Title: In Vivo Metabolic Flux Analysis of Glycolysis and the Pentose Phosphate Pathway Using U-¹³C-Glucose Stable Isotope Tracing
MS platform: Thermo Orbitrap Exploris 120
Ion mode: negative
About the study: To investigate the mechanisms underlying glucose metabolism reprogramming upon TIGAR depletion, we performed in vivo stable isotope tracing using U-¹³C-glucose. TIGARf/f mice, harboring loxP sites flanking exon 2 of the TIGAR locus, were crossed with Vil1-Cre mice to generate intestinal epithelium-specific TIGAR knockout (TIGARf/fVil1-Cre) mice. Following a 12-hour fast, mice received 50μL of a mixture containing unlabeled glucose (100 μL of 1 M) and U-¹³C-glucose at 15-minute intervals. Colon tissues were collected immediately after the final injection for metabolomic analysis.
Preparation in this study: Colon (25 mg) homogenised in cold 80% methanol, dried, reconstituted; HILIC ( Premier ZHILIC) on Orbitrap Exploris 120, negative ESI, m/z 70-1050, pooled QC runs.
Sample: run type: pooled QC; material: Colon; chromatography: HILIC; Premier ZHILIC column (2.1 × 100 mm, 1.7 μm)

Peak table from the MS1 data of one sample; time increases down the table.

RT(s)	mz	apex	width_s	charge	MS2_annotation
264	916.3690	3.2e5	3	1
264	398.1193	3.0e5	5	1
264	912.3238	1.5e6	4	1
264	655.2220	5.6e5	5	1
264	671.1957	3.1e5	5	1
265	806.2768	3.3e5	5	1
265	830.3213	9.9e6	3	1
265	573.2188	3.4e6	3	1
265	499.1822	3.1e5	4	1
265	428.1087	3.1e5	4	1
266	1027.4026	9.6e5	4	1
266	770.3002	8.9e5	5	1
266	928.2977	4.5e5	4	-
267	902.3531	4.2e5	3	1
272	408.1624	2.9e5	2	1
287	572.0795	1.3e7	3	1
287	594.0615	2.8e6	3	1
287	610.0353	1.2e6	3	1
287	676.0644	5.4e5	3	1
287	692.0382	4.2e5	3	1
291	410.5630	3.6e5	4	2
291	941.1343	8.9e5	3	1
291	925.1606	8.3e5	3	1
291	822.1333	4.4e5	4	1
291	957.1086	3.1e5	3	1
292	451.0860	7.3e6	3	1
292	688.1234	2.0e6	3	1
292	704.0974	1.4e6	3	1
292	903.1779	1.2e6	3	1
292	919.1513	1.0e6	3	1
292	701.0774	3.9e5	3	1
292	467.0599	2.1e6	3	1
292	859.2147	1.8e6	2	1
292	881.1964	1.6e6	3	1
292	666.1417	1.2e6	3	1	C19H34N5O17P2-
292	897.1696	7.4e5	3	1
292	429.1040	7.2e5	2	1
292	644.1595	5.7e5	2	1
292	682.1138	5.6e5	3	1
293	625.2566	1.2e6	3	1
294	887.2901	8.8e5	2	1
295	672.2358	3.9e5	4	1
301	611.2417	7.5e5	4	1
301	695.0790	5.2e5	2	1
301	679.1052	4.8e5	2	1
302	657.1234	1.3e6	2	1
302	673.0972	1.0e6	2	1
302	980.1792	6.8e5	2	1
302	964.2067	6.0e5	2	1
302	686.0986	5.4e5	3	1
302	1002.1609	4.3e5	2	1
302	986.1879	2.9e5	2	1
302	1015.1648	2.9e5	2	1
302	635.1416	5.8e6	3	1
302	406.0013	3.1e6	5	1
302	651.1151	2.2e6	3	1
302	993.1815	9.1e5	3	1
302	1009.1547	3.6e5	3	1
303	664.1165	9.8e6	3	1
303	613.1596	6.6e5	3	1
303	1004.1848	3.5e5	5	1
304	998.1771	5.7e5	4	1
304	653.1388	3.1e7	3	1
304	982.2038	8.6e5	4	1
305	693.1180	1.3e7	3	1	C20H27N10O14P2-
305	675.1207	2.6e6	4	1	C22H25FN8O14P-
305	614.1345	1.8e6	3	1
305	1022.1831	1.4e6	3	1
305	1040.1808	1.1e6	2	1
305	691.0942	1.0e6	4	1
305	1000.2021	7.4e5	3	1
305	445.9805	4.7e6	4	1
305	715.1001	1.3e6	3	1	C20H26N10NaO14P2-
305	1038.1575	5.9e5	3	1
305	731.0739	5.5e5	3	1
305	538.0818	3.2e5	3	1
305	413.0800	3.1e5	6	-
306	697.1026	4.1e5	4	1
306	713.0762	3.5e5	3	1
306	1044.1646	3.5e5	3	1
306	850.2229	2.9e5	3	1
306	712.2881	3.1e5	3	1
307	830.0992	4.8e5	3	1
307	808.1172	3.3e6	3	1
307	403.5551	1.4e6	3	2
307	1031.1452	6.3e5	3	1
308	969.1841	2.1e6	4	1
308	1009.1633	1.9e6	3	1
308	991.1658	5.8e5	3	1
308	578.0084	3.4e5	3	1
308	562.0351	6.4e5	3	1
308	684.0828	4.9e5	3	1
308	760.0767	3.2e5	4	1
309	540.0532	3.7e7	4	1
309	774.0933	1.3e7	3	1
309	662.1011	9.2e6	4	1
309	796.0752	2.0e6	4	1
309	652.0457	1.9e6	3	1
309	812.0486	7.3e5	4	1
309	425.0802	5.9e5	3	1
